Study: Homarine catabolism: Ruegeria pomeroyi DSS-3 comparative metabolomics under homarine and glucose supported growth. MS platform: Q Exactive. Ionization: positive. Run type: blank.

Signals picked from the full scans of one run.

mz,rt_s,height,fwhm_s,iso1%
152.082,537,1.0e5,6,-
125.071,537,9.6e4,4,-
89.071,537,9.0e4,4,-
103.087,537,8.9e4,4,-
153.077,537,8.7e4,4,-
127.087,537,8.2e4,4,-
145.097,537,7.2e4,5,-
109.076,537,6.6e4,4,-
127.062,537,5.9e4,5,-
129.102,537,5.6e4,4,-
143.081,537,5.4e4,5,-
127.050,537,5.3e4,4,-
145.072,537,4.9e4,13,-
206.103,537,4.9e4,8,-
96.056,537,4.7e4,6,-
130.061,537,4.4e4,6,-
172.109,537,4.3e4,8,-
103.051,537,3.8e4,7,-
132.077,537,3.7e4,6,-
128.144,537,3.4e4,13,-
157.097,537,3.4e4,17,-
117.103,537,3.4e4,7,-
176.092,537,3.4e4,17,-
188.092,537,2.7e4,7,-
234.134,537,2.4e4,5,-
246.133,537,1.9e4,13,-
142.086,537,1.7e4,34,-
146.081,537,1.7e4,34,-
261.145,537,1.7e4,8,-
228.123,537,1.7e4,22,-
153.066,537,1.6e4,8,-
148.039,537,1.5e4,16,-
556.534,538,2.0e4,7,-
133.072,539,4.4e4,12,-
86.097,539,1.6e4,15,-
140.011,539,1.5e4,29,-
205.104,540,1.5e5,12,-
243.207,540,2.1e4,28,-
715.545,540,1.5e4,12,-
109.102,541,2.4e4,53,-
